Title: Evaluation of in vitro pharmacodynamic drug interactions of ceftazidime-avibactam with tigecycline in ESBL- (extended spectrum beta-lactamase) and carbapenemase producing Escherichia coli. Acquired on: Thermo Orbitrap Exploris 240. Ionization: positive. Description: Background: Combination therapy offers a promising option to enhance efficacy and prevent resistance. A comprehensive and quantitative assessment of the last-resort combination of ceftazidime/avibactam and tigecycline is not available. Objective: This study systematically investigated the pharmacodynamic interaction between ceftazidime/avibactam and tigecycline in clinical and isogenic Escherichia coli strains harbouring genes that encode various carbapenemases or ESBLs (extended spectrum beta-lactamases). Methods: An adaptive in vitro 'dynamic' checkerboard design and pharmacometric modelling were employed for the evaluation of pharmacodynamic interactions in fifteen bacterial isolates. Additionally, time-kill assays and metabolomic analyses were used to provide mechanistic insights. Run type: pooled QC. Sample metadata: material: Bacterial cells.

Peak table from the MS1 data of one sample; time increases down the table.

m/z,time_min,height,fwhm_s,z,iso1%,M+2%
566.3542,3.64,3.9e6,12,-,-,-
247.1437,3.64,2.2e6,13,1,15,-
482.2967,3.64,1.4e6,20,1,36,-
585.4074,3.64,1.1e6,9,1,32,-
232.1672,3.66,5.5e6,27,1,10,-
72.0794,3.66,4.1e6,11,-,-,-
185.1647,3.66,3.8e6,30,1,16,-
354.1787,3.66,1.3e6,19,-,-,-
497.2423,3.66,1.1e6,11,1,33,-
532.3699,3.66,1.1e6,18,-,-,-
87.0996,3.66,8.4e5,12,-,-,-
459.2598,3.67,3.6e6,44,-,-,-
231.1841,3.67,1.0e6,21,-,-,-
236.1157,3.67,8.4e5,32,-,-,-
231.1212,3.69,1.8e6,20,-,-,-
73.0840,3.69,7.0e5,11,-,-,-
358.1734,3.69,6.7e5,12,-,-,-
231.1628,3.70,6.4e6,16,-,-,-
233.1741,3.70,3.6e6,24,1,17,-
233.1769,3.70,3.5e6,24,1,18,-
104.1090,3.70,1.1e6,13,-,-,-
567.3580,3.70,1.1e6,13,-,-,-
461.3332,3.70,8.9e5,18,1,30,-
231.1473,3.70,8.6e5,13,-,-,-
760.4699,3.70,7.0e5,11,-,-,-
560.3283,3.70,5.8e5,20,-,-,-
271.1893,3.72,3.3e6,11,1,11,-
112.0868,3.74,2.8e6,10,-,-,-
231.1820,3.74,1.7e6,15,-,-,-
211.1441,3.74,1.5e6,55,-,-,-
232.1815,3.74,7.2e5,7,-,-,-
253.1521,3.74,5.9e5,8,-,-,-
231.1638,3.75,5.3e6,13,-,-,-
86.0947,3.75,1.2e6,37,-,-,-
257.1858,3.75,5.9e5,29,-,-,-
332.3308,3.78,3.8e6,71,-,-,-
200.1280,3.78,1.2e6,16,-,-,-
342.2495,3.78,9.7e5,10,-,-,-
556.3331,3.78,5.8e5,6,-,-,-
385.2443,3.80,3.6e6,13,-,-,-
461.2424,3.80,2.7e6,23,1,27,-
231.1798,3.80,2.4e6,27,-,-,-
639.4189,3.80,1.0e6,8,-,-,-
548.3648,3.80,8.6e5,8,-,-,-
270.2046,3.80,5.7e5,7,-,-,-
491.2859,3.81,6.3e6,21,1,28,-
723.3911,3.81,9.3e5,17,1,47,-
60.0443,3.81,9.1e5,20,-,-,-
231.1867,3.81,8.2e5,7,-,-,-
279.1335,3.81,7.8e5,20,-,-,-
241.1544,3.81,7.5e5,20,-,-,-
493.2288,3.83,2.0e6,18,-,-,-
562.3803,3.83,7.8e5,22,-,-,-
386.2477,3.84,8.0e5,14,-,-,-
259.1286,3.84,6.5e5,21,-,-,-
316.2135,3.84,5.4e5,12,-,-,-
627.4067,3.86,1.5e6,11,1,31,-
229.1470,3.86,1.3e6,18,-,-,-
87.0996,3.86,1.1e6,9,-,-,-
221.0920,3.88,4.3e6,18,1,13,-
221.1032,3.89,9.8e5,19,-,-,-
271.1762,3.91,1.1e6,15,-,-,-
160.1330,3.92,2.4e6,23,-,-,-
542.3542,3.92,1.9e6,17,-,-,-
330.1656,3.92,6.1e5,18,-,-,-
131.1177,3.95,2.4e6,15,1,8,-
120.0806,3.98,1.5e6,10,-,-,-
270.1826,3.98,5.9e5,7,-,-,-
511.3316,4.01,3.3e6,22,1,18,-
442.2656,4.01,1.3e6,19,-,-,-
532.3098,4.01,1.0e6,23,-,-,-
543.3576,4.01,7.1e5,14,-,-,-
426.2020,4.03,1.7e6,23,1,30,-
348.1950,4.05,1.2e6,14,-,-,-
60.0443,4.05,9.0e5,19,-,-,-
454.2654,4.05,7.7e5,16,-,-,-
70.0650,4.06,4.6e6,11,-,-,-
548.2839,4.06,6.5e5,32,-,-,-
70.0638,4.08,3.5e6,15,-,-,-
739.4779,4.08,1.2e6,18,1,29,-
576.3409,4.08,1.2e6,21,1,36,-
295.1760,4.11,2.3e6,21,-,-,-
578.3209,4.12,1.0e6,19,-,-,-
72.0806,4.14,6.1e6,8,1,5,-
105.1102,4.14,4.5e6,5,-,-,-
328.2226,4.14,3.9e6,4,1,20,-
544.3697,4.14,2.7e6,4,-,-,-
237.1343,4.14,2.6e6,5,-,-,-
229.1066,4.14,2.4e6,8,-,-,-
336.1914,4.14,2.3e6,4,1,14,-
269.1063,4.14,2.3e6,4,-,-,-
333.3342,4.14,1.3e6,24,-,-,-
199.1440,4.14,1.1e6,5,-,-,-
114.0660,4.14,1.0e6,5,-,-,-
252.1532,4.14,7.7e5,10,-,-,-
229.1437,4.15,3.4e6,20,-,-,-
264.1457,4.15,3.3e6,14,1,21,-
339.1659,4.15,3.0e6,19,1,17,-
738.4747,4.15,2.5e6,18,-,-,-
355.1497,4.15,1.8e6,25,1,25,-
311.1598,4.15,7.9e5,16,-,-,-
435.1759,4.15,6.0e5,37,-,-,-
106.0497,4.15,5.4e5,44,-,-,-
751.5061,4.17,1.3e6,13,1,38,-
229.1684,4.17,1.0e6,7,-,-,-
412.2108,4.17,6.7e5,8,-,-,-
392.1924,4.18,5.5e5,7,-,-,-
596.3280,4.20,5.4e5,11,-,-,-
635.4117,4.21,3.7e6,16,1,42,9
416.2153,4.21,1.1e6,16,-,-,-
583.3916,4.21,9.1e5,11,-,-,-
554.3541,4.21,7.2e5,24,-,-,-
229.1394,4.23,1.9e6,5,-,-,-
361.1949,4.23,1.9e6,39,-,-,-
432.1892,4.23,1.2e6,14,-,-,-
583.2965,4.23,1.0e6,18,-,-,-
70.0641,4.25,6.1e6,4,1,5,-
228.4171,4.25,1.2e6,31,-,-,-
229.2000,4.26,2.8e6,4,1,16,-
530.3542,4.26,1.7e6,37,-,-,-
229.2466,4.26,1.2e6,7,-,-,-
656.3649,4.26,9.5e5,17,1,54,-
467.2969,4.26,9.2e5,8,-,-,-
229.0608,4.26,8.7e5,15,-,-,-
74.0711,4.29,4.9e6,7,-,-,-
457.3017,4.29,3.6e6,22,-,-,-
251.1366,4.29,2.3e6,15,-,-,-
669.3960,4.29,8.3e5,9,1,64,-
479.2838,4.29,6.6e5,9,-,-,-
587.3869,4.31,1.1e6,10,1,42,-
267.1103,4.31,9.2e5,15,-,-,-
543.3600,4.32,9.8e5,7,-,-,-
229.1655,4.34,4.4e6,7,-,-,-
229.2031,4.34,3.2e6,13,-,-,-
458.3053,4.34,9.7e5,14,-,-,-
558.3126,4.34,7.4e5,15,-,-,-
305.3030,4.34,5.9e5,23,-,-,-
396.2395,4.34,5.4e5,17,-,-,-
229.2008,4.35,2.5e6,12,-,-,-
183.1490,4.35,2.1e6,21,-,-,-
214.1186,4.35,1.2e6,11,-,-,-
562.3261,4.35,8.9e5,12,-,-,-
346.2333,4.35,7.1e5,13,-,-,-
539.3182,4.37,5.8e6,22,1,26,-
742.4696,4.37,1.8e6,15,1,42,-
229.0632,4.37,1.0e6,14,-,-,-
536.3046,4.37,8.6e5,11,-,-,-
229.2480,4.37,8.4e5,6,-,-,-
229.1742,4.37,8.4e5,7,-,-,-
229.1826,4.37,8.1e5,22,-,-,-
725.4436,4.37,6.0e5,15,-,-,-
71.0684,4.37,5.8e5,9,-,-,-
229.1404,4.39,2.4e6,18,-,-,-
229.1050,4.39,1.9e6,10,-,-,-
699.4466,4.39,9.3e5,15,-,-,-
607.3807,4.39,8.6e5,10,1,40,-
552.2786,4.39,8.0e5,22,-,-,-
229.1686,4.40,1.7e6,17,-,-,-
334.1794,4.40,1.3e6,12,-,-,-
755.5014,4.42,1.2e6,9,1,47,-
181.0970,4.42,1.1e6,10,-,-,-
225.1598,4.43,3.8e6,11,-,-,-
698.4437,4.43,2.6e6,14,-,-,-
417.2164,4.43,2.1e6,16,-,-,-
212.0740,4.43,1.4e6,15,-,-,-
508.2525,4.43,1.0e6,15,-,-,-
620.3648,4.43,6.3e5,24,-,-,-
243.1831,4.45,1.5e6,9,1,14,-
599.3391,4.45,5.5e5,17,-,-,-
711.4753,4.46,1.5e6,9,1,37,-
559.3804,4.46,1.1e6,14,-,-,-
201.1233,4.48,4.0e6,14,1,10,-
392.2177,4.48,2.2e6,20,-,-,-
72.0807,4.48,1.6e6,6,-,-,-
358.2081,4.48,1.5e6,9,-,-,-
221.0919,4.48,1.2e6,18,-,-,-
714.4746,4.48,7.5e5,7,-,-,-
701.4433,4.48,6.7e5,14,-,-,-
543.3860,4.48,6.1e5,12,-,-,-
226.1631,4.48,5.4e5,9,-,-,-
132.0975,4.50,9.4e5,7,-,-,-
297.1702,4.50,6.7e5,6,-,-,-
297.1554,4.50,5.4e5,9,-,-,-
173.1283,4.51,3.4e6,15,-,-,-
663.4277,4.51,1.9e6,14,1,35,-
424.2633,4.51,7.4e5,17,-,-,-
214.0862,4.53,1.9e6,9,-,-,-
72.0806,4.53,1.5e6,5,-,-,-
158.0963,4.53,1.3e6,10,-,-,-
546.3492,4.54,1.8e6,45,-,-,-
393.2213,4.54,6.4e5,19,-,-,-
229.1486,4.56,3.4e6,6,-,-,-
299.1598,4.56,2.4e6,4,-,-,-
527.3070,4.56,1.9e6,3,-,-,-
302.2071,4.56,1.6e6,18,1,17,-
433.2440,4.56,9.9e5,16,-,-,-
255.1699,4.56,5.4e5,18,-,-,-
473.2965,4.57,3.2e6,22,1,30,-
626.3750,4.57,2.2e6,12,1,38,-
295.1530,4.57,8.8e5,6,-,-,-
